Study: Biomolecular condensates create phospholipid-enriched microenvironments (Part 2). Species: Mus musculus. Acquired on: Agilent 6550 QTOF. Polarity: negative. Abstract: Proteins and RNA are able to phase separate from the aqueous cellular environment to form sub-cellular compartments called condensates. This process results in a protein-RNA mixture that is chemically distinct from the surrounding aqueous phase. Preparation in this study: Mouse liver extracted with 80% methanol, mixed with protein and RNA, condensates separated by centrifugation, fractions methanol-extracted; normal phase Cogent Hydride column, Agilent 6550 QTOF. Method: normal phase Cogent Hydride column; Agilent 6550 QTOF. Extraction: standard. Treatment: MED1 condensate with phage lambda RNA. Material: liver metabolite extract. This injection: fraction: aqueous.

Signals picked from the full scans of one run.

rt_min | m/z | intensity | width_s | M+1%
0.60 | 342.000 | 3.0e6 | 4 | 11
0.60 | 340.001 | 1.6e6 | 6 | 22
0.60 | 346.000 | 1.2e6 | 4 | 15
0.60 | 660.043 | 5.8e5 | 3 | 27
0.60 | 688.997 | 5.0e5 | 3 | 29
0.60 | 631.089 | 2.4e5 | 4 | 28
0.60 | 103.920 | 9.4e4 | 4 | -
0.60 | 338.007 | 8.2e4 | 12 | -
0.60 | 331.997 | 7.9e4 | 4 | -
0.61 | 417.073 | 1.1e6 | 14 | 23
0.61 | 267.015 | 9.4e5 | 5 | 13
0.61 | 253.000 | 9.0e5 | 6 | 10
0.61 | 317.046 | 8.9e5 | 6 | 10
0.61 | 252.015 | 8.2e5 | 7 | -
0.61 | 326.031 | 2.0e5 | 10 | 21
0.61 | 435.083 | 2.0e5 | 14 | 27
0.61 | 449.099 | 1.9e5 | 15 | 26
0.61 | 359.991 | 1.8e5 | 6 | -
0.61 | 223.025 | 1.7e5 | 5 | -
0.61 | 607.131 | 1.5e5 | 8 | 23
0.61 | 165.020 | 1.5e5 | 11 | -
0.61 | 125.996 | 1.4e5 | 6 | -
0.61 | 104.001 | 1.1e5 | 5 | -
0.61 | 234.006 | 1.0e5 | 10 | -
0.61 | 285.991 | 9.8e4 | 10 | -
0.61 | 300.006 | 9.6e4 | 7 | -
0.61 | 433.068 | 9.2e4 | 11 | -
0.61 | 164.036 | 6.5e4 | 14 | -
0.61 | 209.009 | 6.4e4 | 10 | -
0.61 | 208.025 | 6.3e4 | 8 | -
0.61 | 335.048 | 6.3e4 | 12 | -
0.61 | 191.020 | 6.2e4 | 14 | -
0.61 | 418.030 | 5.6e4 | 11 | -
0.61 | 82.006 | 5.0e4 | 5 | -
0.61 | 373.083 | 5.0e4 | 14 | -
0.61 | 324.032 | 4.7e4 | 14 | -
0.63 | 59.013 | 9.4e5 | 16 | 2
0.63 | 219.488 | 5.3e5 | 13 | 22
0.63 | 477.938 | 9.8e4 | 9 | -
0.63 | 394.987 | 9.7e4 | 14 | -
0.63 | 350.997 | 9.5e4 | 14 | 31
0.63 | 461.966 | 7.4e4 | 7 | -
0.63 | 94.981 | 5.4e4 | 15 | -
0.65 | 123.044 | 1.2e5 | 15 | -
0.67 | 145.039 | 5.6e5 | 15 | -
0.67 | 194.906 | 3.4e5 | 14 | -
0.67 | 313.064 | 1.3e5 | 14 | -
0.67 | 145.540 | 7.7e4 | 15 | -
0.67 | 555.915 | 6.4e4 | 13 | -
0.67 | 132.924 | 6.2e4 | 16 | -
0.67 | 138.985 | 5.8e4 | 18 | -
0.67 | 143.108 | 5.0e4 | 13 | -
0.68 | 130.946 | 1.3e5 | 16 | -
0.68 | 68.996 | 1.3e5 | 18 | -
0.68 | 154.948 | 1.0e5 | 15 | -
0.68 | 174.955 | 6.6e4 | 14 | -
0.70 | 100.934 | 9.9e4 | 14 | -
0.71 | 158.940 | 1.1e5 | 18 | 18
0.71 | 195.906 | 5.9e4 | 13 | -
0.71 | 192.990 | 5.0e4 | 17 | -
0.71 | 227.202 | 4.7e4 | 13 | -
0.73 | 248.974 | 3.4e6 | 17 | 2
0.73 | 116.929 | 1.1e6 | 15 | -
0.73 | 172.958 | 5.3e5 | 15 | -
0.73 | 311.902 | 2.4e5 | 13 | -
0.73 | 115.921 | 2.2e5 | 16 | -
0.73 | 155.002 | 1.7e5 | 17 | -
0.73 | 144.992 | 1.7e5 | 18 | -
0.73 | 293.089 | 1.3e5 | 15 | -
0.73 | 431.088 | 9.2e4 | 14 | 30
0.73 | 118.993 | 7.6e4 | 18 | -
0.73 | 114.934 | 5.8e4 | 15 | -
0.73 | 171.139 | 5.4e4 | 13 | -
0.73 | 416.088 | 5.4e4 | 12 | -
0.73 | 157.124 | 5.2e4 | 13 | -
0.75 | 232.925 | 4.5e6 | 14 | -
0.75 | 292.946 | 6.2e5 | 14 | 17
0.75 | 233.925 | 6.1e5 | 14 | -
0.75 | 255.233 | 1.7e5 | 16 | 19
0.75 | 283.264 | 1.4e5 | 16 | 19
0.75 | 117.929 | 1.3e5 | 15 | -
0.75 | 94.995 | 1.3e5 | 16 | -
0.75 | 246.940 | 1.1e5 | 14 | -
0.75 | 235.923 | 5.7e4 | 13 | -
0.75 | 405.022 | 5.7e4 | 13 | -
0.75 | 173.958 | 5.6e4 | 13 | -
0.75 | 276.993 | 5.1e4 | 18 | -
0.75 | 295.890 | 4.8e4 | 12 | -
0.76 | 292.892 | 2.1e6 | 13 | -
0.76 | 310.903 | 1.2e6 | 13 | -
0.76 | 234.923 | 4.7e5 | 14 | -
0.76 | 312.900 | 1.9e5 | 13 | 16
0.76 | 258.921 | 1.1e5 | 13 | -
0.76 | 430.835 | 9.0e4 | 12 | 33
0.76 | 352.858 | 8.9e4 | 12 | 26
0.76 | 334.064 | 8.0e4 | 15 | -
0.76 | 194.989 | 6.8e4 | 19 | -
0.78 | 291.084 | 6.0e6 | 15 | 10
0.78 | 305.099 | 1.0e6 | 14 | 13
0.78 | 262.069 | 6.2e5 | 14 | 11
0.78 | 370.869 | 3.8e5 | 12 | 25
0.78 | 293.892 | 3.8e5 | 13 | -
0.78 | 336.899 | 3.7e5 | 13 | 24
0.78 | 294.890 | 3.0e5 | 13 | -
0.78 | 391.008 | 2.3e5 | 15 | 27
0.78 | 329.039 | 2.0e5 | 14 | 16
0.78 | 290.099 | 1.4e5 | 14 | -
0.78 | 335.902 | 9.1e4 | 13 | -
0.78 | 130.993 | 6.6e4 | 19 | -
0.78 | 88.004 | 4.9e4 | 15 | -
0.78 | 159.066 | 4.7e4 | 13 | -
0.78 | 412.825 | 4.7e4 | 10 | -
0.78 | 294.984 | 4.7e4 | 16 | -
0.80 | 228.011 | 1.2e5 | 5 | -
0.80 | 199.998 | 9.1e4 | 5 | -
0.80 | 207.995 | 8.3e4 | 5 | -
0.80 | 39.004 | 7.6e4 | 15 | -
0.80 | 220.989 | 5.2e4 | 20 | -
0.83 | 248.081 | 9.3e4 | 4 | -
0.85 | 298.945 | 2.2e7 | 9 | 6
0.85 | 265.149 | 7.4e6 | 5 | 13
0.85 | 98.950 | 2.9e6 | 6 | -
0.85 | 100.947 | 9.1e5 | 5 | -
0.85 | 321.044 | 7.4e5 | 5 | 17
0.85 | 293.179 | 5.2e5 | 6 | 17
0.85 | 489.277 | 4.6e5 | 7 | 29
0.85 | 280.953 | 4.0e5 | 8 | -
0.85 | 212.003 | 3.1e5 | 5 | 12
0.85 | 309.174 | 2.7e5 | 5 | 16
0.85 | 421.227 | 2.2e5 | 5 | 23
0.85 | 279.164 | 1.6e5 | 5 | -
0.85 | 333.008 | 1.5e5 | 6 | -
0.85 | 337.204 | 1.5e5 | 5 | -
0.85 | 307.195 | 1.4e5 | 5 | -
0.85 | 353.205 | 1.3e5 | 6 | -
0.85 | 349.003 | 1.2e5 | 7 | 28
0.85 | 351.221 | 1.0e5 | 6 | -
0.85 | 323.188 | 8.2e4 | 6 | -
0.85 | 381.233 | 7.9e4 | 5 | -
0.85 | 465.304 | 7.8e4 | 5 | -
0.85 | 201.023 | 7.3e4 | 6 | -
0.85 | 395.248 | 6.1e4 | 5 | -
0.85 | 342.944 | 4.8e4 | 6 | -
0.86 | 311.169 | 4.7e6 | 8 | 18
0.86 | 325.185 | 4.6e6 | 6 | 18
0.86 | 339.201 | 2.6e6 | 6 | 19
0.86 | 435.958 | 1.1e6 | 7 | 9
0.86 | 417.210 | 1.7e5 | 5 | -
0.86 | 187.007 | 1.3e5 | 6 | -
0.86 | 188.984 | 1.2e5 | 20 | -
0.86 | 172.992 | 1.2e5 | 6 | -
0.86 | 421.942 | 1.1e5 | 7 | -
0.86 | 281.143 | 8.5e4 | 7 | -
0.86 | 528.223 | 6.5e4 | 6 | -
0.86 | 451.953 | 5.9e4 | 8 | -
0.86 | 279.127 | 5.5e4 | 6 | -
0.86 | 397.227 | 4.8e4 | 6 | -
0.86 | 485.134 | 4.6e4 | 8 | -
0.86 | 499.149 | 4.6e4 | 8 | -
0.88 | 297.154 | 1.4e6 | 9 | 18
0.88 | 557.238 | 2.3e5 | 8 | 25
0.88 | 617.274 | 2.0e5 | 10 | 32
0.88 | 603.259 | 1.9e5 | 10 | 31
0.88 | 631.290 | 1.2e5 | 9 | 34
0.88 | 660.043 | 1.1e5 | 19 | -
0.88 | 411.093 | 9.7e4 | 7 | 30
0.88 | 425.109 | 9.0e4 | 7 | 30
0.88 | 365.073 | 7.2e4 | 5 | -
0.88 | 439.122 | 6.2e4 | 6 | -
0.88 | 689.001 | 5.0e4 | 17 | -
0.90 | 589.245 | 5.9e4 | 9 | -
0.90 | 237.078 | 5.1e4 | 9 | -
0.91 | 637.359 | 7.5e4 | 8 | 40
0.93 | 651.375 | 6.7e4 | 8 | 44
0.93 | 623.344 | 5.6e4 | 7 | -
0.96 | 254.982 | 2.5e5 | 11 | 8
0.98 | 61.988 | 9.3e5 | 13 | -
0.98 | 207.012 | 1.6e5 | 12 | 12
0.98 | 168.990 | 8.1e4 | 32 | -
1.00 | 161.914 | 6.1e5 | 10 | -
1.00 | 162.983 | 1.2e5 | 16 | -
1.00 | 162.914 | 8.5e4 | 10 | -
1.00 | 473.282 | 6.2e4 | 10 | 29
1.01 | 133.992 | 1.1e6 | 10 | 4
1.01 | 485.282 | 7.0e5 | 5 | 32
1.01 | 171.012 | 2.0e5 | 10 | 9
1.01 | 180.842 | 1.4e5 | 5 | -
1.01 | 178.845 | 1.4e5 | 5 | -
1.01 | 144.992 | 1.1e5 | 13 | -
1.01 | 80.965 | 8.1e4 | 11 | -
1.01 | 181.015 | 5.6e4 | 7 | -
1.01 | 268.992 | 5.2e4 | 5 | -
1.03 | 426.082 | 1.3e5 | 11 | 18
1.03 | 165.020 | 1.0e5 | 4 | -
1.03 | 233.918 | 9.9e4 | 5 | 19
1.03 | 497.167 | 4.7e4 | 10 | -
1.05 | 248.081 | 7.3e4 | 8 | 30
1.05 | 403.066 | 5.6e4 | 18 | -
1.06 | 110.976 | 2.7e5 | 15 | -
1.06 | 59.013 | 1.3e5 | 10 | -
